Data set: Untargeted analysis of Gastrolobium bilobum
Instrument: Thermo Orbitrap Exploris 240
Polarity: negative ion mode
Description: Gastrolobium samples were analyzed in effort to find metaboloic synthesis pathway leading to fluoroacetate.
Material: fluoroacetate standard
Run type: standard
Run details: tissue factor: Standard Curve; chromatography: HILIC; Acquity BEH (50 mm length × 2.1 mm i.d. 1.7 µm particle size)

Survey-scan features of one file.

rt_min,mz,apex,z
3.42,84.9907,2.7e4,-
3.42,147.0187,2.6e4,-
3.42,238.9317,1.1e5,-
3.42,170.9443,4.7e4,-
3.42,247.9600,1.1e5,-
3.42,401.9255,5.1e4,-
3.43,162.8934,4.1e4,-
3.43,163.9857,3.5e4,-
3.43,101.9809,5.6e4,-
3.43,249.9638,2.6e4,-
3.44,172.9579,4.5e4,-
3.44,88.0040,3.9e4,-
3.44,181.9472,3.2e4,-
3.44,162.8391,2.8e5,-
3.44,172.8304,4.1e4,-
3.44,200.9864,3.4e4,-
3.44,208.9346,6.1e4,-
3.44,210.9836,3.3e4,-
3.44,236.8705,2.7e4,-
3.45,265.9506,9.0e4,-
3.45,159.8869,2.6e4,-
3.45,188.8876,3.5e4,-
3.45,273.8912,3.5e4,-
3.45,108.9356,3.1e4,-
3.45,227.0605,3.9e4,-
3.45,114.9898,3.4e4,-
3.45,235.9536,5.4e4,-
3.45,203.0753,2.6e4,-
3.46,116.9285,2.5e5,-
3.46,240.8709,6.4e4,-
3.46,148.9702,4.0e4,-
3.46,184.8898,2.5e4,-
3.46,226.8013,2.8e4,-
3.46,98.9719,2.5e4,-
3.46,350.9283,3.7e4,-
3.46,332.9219,2.9e4,-
3.46,316.7392,2.8e4,-
3.46,187.8888,2.4e4,-
3.47,296.8903,3.0e4,-
3.47,68.9957,7.0e4,-
3.47,401.8520,2.6e4,-
3.47,203.9368,2.4e4,-
3.47,162.9780,2.4e4,-
3.47,57.9757,6.4e4,-
3.47,323.9094,5.6e4,-
3.47,101.9337,7.3e4,-
3.48,102.9568,1.7e5,-
3.48,242.8732,2.8e4,-
3.48,325.9064,3.0e4,-
3.48,229.0014,3.1e4,-
3.48,237.9492,2.9e4,-
3.48,391.8970,2.8e4,-
3.48,136.9099,2.5e4,-
3.48,98.9558,2.4e4,-
3.48,68.9957,8.3e4,-
3.48,210.9692,5.0e4,-
3.48,320.8710,2.9e4,-
3.49,170.8333,6.3e4,-
3.49,121.0394,3.1e4,-
3.49,388.8592,2.8e4,-
3.49,96.0203,3.5e4,-
3.49,147.0187,3.1e4,-
3.49,313.8808,2.9e4,-
3.49,121.9441,6.4e4,-
3.49,126.9050,5.3e4,-
3.49,103.9371,3.3e4,-
3.49,188.8877,3.1e4,-
3.49,249.9641,2.4e4,-
3.50,191.0198,5.3e4,-
3.50,171.9469,1.2e5,-
3.50,75.0087,9.1e4,-
3.50,196.9017,3.3e4,-
3.50,168.8363,4.0e4,-
3.50,175.9812,3.7e4,-
3.50,82.0285,3.3e4,-
3.50,229.0015,2.7e4,-
3.50,182.9003,2.4e4,-
3.50,135.9711,2.4e4,-
3.50,106.0284,2.4e4,-
3.51,262.9760,3.4e4,-
3.51,163.9857,2.4e4,-
3.51,147.9631,2.6e4,-
3.51,214.8798,8.1e4,-
3.51,223.9086,4.0e4,-
3.51,94.9250,3.6e4,-
3.51,155.8741,3.2e4,-
3.51,88.0040,3.0e4,-
3.51,312.1724,2.6e4,-
3.51,271.1662,2.5e4,-
3.51,162.9780,2.4e4,-
3.52,157.9314,2.9e4,-
3.52,195.9058,4.1e4,-
3.52,194.9058,2.2e5,-
3.52,119.9470,1.8e5,-
3.53,242.1762,2.6e4,-
3.53,82.0285,3.7e4,-
3.53,320.8712,3.0e4,-
3.53,159.8869,2.8e4,-
3.53,452.9226,2.5e4,-
3.53,335.8911,3.8e4,-
3.53,355.1582,3.4e4,-
3.53,252.8836,2.6e4,-
3.53,63.9926,2.6e4,-
3.53,325.8624,2.5e4,-
3.53,357.8781,2.5e4,-
3.54,160.0377,3.3e4,-
3.54,413.8813,3.1e4,-
3.54,175.9812,2.9e4,-
3.54,124.9840,2.6e4,-
3.54,238.9129,2.6e4,-
3.54,388.8587,2.4e4,-
3.54,396.8912,5.0e4,-
3.54,289.9022,2.6e4,-
3.54,174.9262,2.7e4,-
3.54,265.1480,2.6e4,-
3.55,68.9958,7.9e4,-
3.55,80.0016,3.8e4,-
3.55,197.8522,2.4e4,-
3.55,236.8305,2.6e4,-
3.55,316.7392,5.1e4,-
3.55,325.8442,4.0e4,-
3.55,252.9034,3.4e4,-
3.55,102.9338,2.9e4,-
3.55,134.0347,2.7e4,-
3.56,119.9243,3.5e4,-
3.56,174.9561,3.1e4,-
3.56,121.0155,2.4e4,-
3.56,66.0098,8.9e4,-
3.56,184.9844,3.6e4,-
3.56,147.9630,2.4e4,-
3.56,330.8991,4.6e4,-
3.56,286.8838,3.9e4,-
3.56,203.0736,2.5e4,-
3.57,147.0187,3.1e4,-
3.57,384.8965,2.9e4,-
3.57,223.9001,4.6e4,-
3.57,383.1897,3.7e4,-
3.57,135.0425,2.8e4,-
3.57,203.0754,2.5e4,-
3.57,249.8921,2.7e4,-
3.58,328.9038,1.1e5,-
3.58,320.8718,2.9e4,-
3.58,204.9246,3.9e4,-
3.58,190.8593,2.9e4,-
3.58,118.0159,2.7e4,-
3.58,79.0176,4.7e4,-
3.58,202.9063,3.5e4,-
3.58,238.9129,2.7e4,-
3.58,174.9262,2.6e4,-
3.58,68.9958,8.0e4,-
3.58,174.8871,4.1e4,-
3.58,161.0456,4.0e4,-
3.58,213.9113,2.6e4,-
3.58,184.8962,2.6e4,-
3.59,161.8847,3.2e4,-
3.59,250.8875,4.0e4,-
3.59,267.8776,2.8e4,-
3.59,203.0885,2.5e4,-
3.60,240.8708,2.9e4,-
3.60,82.0285,2.7e4,-
3.60,217.8539,2.6e4,-
3.60,179.8405,3.5e4,-
3.60,63.9926,2.9e4,-
3.60,256.8221,3.3e4,-
3.60,242.1762,2.7e4,-
3.60,121.0156,2.4e4,-
3.60,238.9128,2.6e4,-
3.61,118.9268,3.9e4,-
3.61,222.8299,3.6e4,-
3.61,227.0598,5.3e4,-
3.61,258.8190,3.7e4,-
3.61,341.8387,3.4e4,-
3.61,137.8981,3.4e4,-
3.61,160.0378,4.2e4,-
3.61,285.9087,3.8e4,-
3.61,203.0738,2.9e4,-
3.62,136.8946,3.7e4,-
3.62,137.8919,2.8e4,-
3.62,353.8629,2.5e4,-
3.62,195.9057,2.4e4,-
3.62,135.0425,4.2e4,-
3.62,181.8375,3.4e4,-
3.62,343.8350,2.7e4,-
3.62,208.8250,3.0e4,-
3.62,390.8422,3.4e4,-
3.63,179.8406,3.6e4,-
3.63,121.0394,3.9e4,-
3.63,104.9289,2.9e4,-
3.63,192.8564,3.0e4,-
3.63,204.9319,3.0e4,-
3.63,262.9118,6.5e4,-
3.63,190.8884,3.8e4,-
3.63,165.0193,2.4e4,-
3.63,199.0063,2.4e4,-
3.64,399.8442,2.6e4,-
3.64,360.8811,3.5e4,-
3.64,190.8592,3.1e4,-
3.64,316.9206,2.4e4,-
3.65,256.8463,3.4e4,-
3.65,102.9337,4.8e4,-
3.65,207.9186,2.9e4,-
3.65,231.9436,6.1e4,-
3.65,119.9076,3.3e4,-
3.65,245.8866,3.0e4,-
3.65,174.9262,2.6e4,-
3.65,193.9323,2.5e4,-
3.65,355.1581,2.5e4,-
3.65,396.8910,3.3e4,-
3.65,188.8876,2.4e4,-
3.66,179.8405,2.8e4,-
3.66,265.8510,3.3e4,-
3.66,184.9844,3.3e4,-
3.66,285.9088,2.7e4,-
3.66,335.9121,2.6e4,-
3.66,384.8967,3.7e4,-
3.66,419.8547,2.8e4,-
3.66,252.8837,2.7e4,-
3.66,374.8398,2.6e4,-
3.66,201.8590,3.2e4,-
3.66,190.8592,2.9e4,-
3.66,98.9068,2.6e4,-
3.66,157.9314,2.5e4,-
3.66,184.8961,2.4e4,-
3.67,262.9759,3.2e4,-
3.67,296.8921,3.0e4,-
3.67,385.8477,2.9e4,-
3.67,93.0206,1.3e5,-
3.67,192.8405,3.4e4,-
3.68,245.8866,3.2e4,-
3.68,203.0750,2.6e4,-
3.68,203.0745,2.5e4,-
3.68,162.8935,2.4e4,-
3.68,231.9389,4.4e4,-
3.68,291.2000,2.9e4,-
3.69,186.9059,2.6e4,-
3.69,317.1119,3.9e4,-
3.69,253.8268,2.9e4,-
3.69,279.7670,2.6e4,-
3.69,218.8538,4.5e4,-
3.69,130.9396,4.2e4,-
3.69,227.0613,4.1e4,-
3.69,204.9319,3.2e4,-
3.69,208.8250,2.7e4,-
3.69,316.7390,4.4e4,-
3.69,313.8365,4.2e4,-
3.69,102.9378,3.3e4,-
3.69,239.8867,2.9e4,-
3.69,408.8467,2.8e4,-
3.70,137.8982,4.2e4,-
3.70,196.9219,3.9e4,-
3.70,419.8547,2.5e4,-
3.70,267.8777,2.4e4,-
3.70,165.9090,3.6e4,-
3.70,217.8540,3.5e4,-
3.70,330.8991,3.3e4,-
3.70,298.8396,3.0e4,-
3.70,310.8423,2.5e4,-
3.70,157.9010,2.8e4,-
3.70,390.8419,2.6e4,-
3.71,385.8477,3.1e4,-
3.71,154.8688,2.9e4,-
3.71,231.9434,6.4e4,-
3.71,379.8653,3.1e4,-
3.71,213.9116,3.0e4,-
3.71,157.8627,3.6e4,-
3.71,121.0393,3.2e4,-
3.71,355.1581,2.8e4,-
3.71,246.9273,2.6e4,-
3.71,158.9754,2.5e4,-
3.72,112.9880,3.4e4,-
3.72,231.9434,6.2e4,-
3.72,61.9892,2.7e4,-
3.72,184.8959,3.0e4,-
3.72,262.9762,2.5e4,-
3.72,207.9186,2.4e4,-
3.72,130.9396,4.5e4,-
3.72,364.8762,4.0e4,-
3.72,193.9322,3.4e4,-
3.73,66.0098,9.4e4,-
3.73,412.8524,3.5e4,-
3.73,234.7908,3.1e4,-
3.73,63.9926,2.7e4,-
3.73,343.8348,3.4e4,-
3.73,179.8404,2.5e4,-
3.73,508.7993,2.5e4,-
3.73,194.9886,2.5e4,-
3.73,203.0752,2.4e4,-
3.73,159.9191,3.3e4,-
3.73,374.1324,2.4e4,-
3.74,160.0377,3.7e4,-
3.74,286.8838,3.3e4,-
3.74,68.9958,7.8e4,-
3.74,250.8873,2.5e4,-
3.74,247.8993,3.0e4,-
3.74,150.9165,3.0e4,-
3.74,231.9436,6.1e4,-
3.74,104.9290,3.5e4,-
3.74,191.0198,2.6e4,-
3.75,537.7921,3.5e4,-
3.75,326.8342,3.2e4,-
3.75,239.8867,2.5e4,-
3.75,162.8935,2.5e4,-
3.75,202.9064,3.3e4,-
3.75,157.8628,3.2e4,-
3.75,174.8872,2.7e4,-
3.75,475.8083,3.0e4,-
3.75,364.8756,2.6e4,-
3.75,232.7932,2.4e4,-
3.76,265.1480,3.5e4,-
3.76,102.9337,4.9e4,-
3.76,231.9435,4.9e4,-
3.76,408.8470,3.2e4,-
3.76,277.7702,3.2e4,-
3.76,121.0394,2.9e4,-
3.76,112.0152,2.6e4,-
3.76,236.8173,2.8e4,-
3.76,369.8581,2.8e4,-
3.77,186.9342,2.8e4,-
3.77,174.9262,3.7e4,-
3.77,165.9090,3.0e4,-
3.77,374.1322,2.8e4,-
3.77,185.9474,2.5e4,-
3.77,203.0749,2.6e4,-
3.77,181.8376,2.6e4,-
3.77,66.0098,1.0e5,-
3.78,275.8797,2.7e4,-
3.78,247.8993,2.6e4,-
3.78,203.9368,3.6e4,-
3.78,261.8131,2.5e4,-
3.78,231.9435,7.2e4,-
3.78,90.9847,2.8e4,-
3.78,179.8405,2.8e4,-
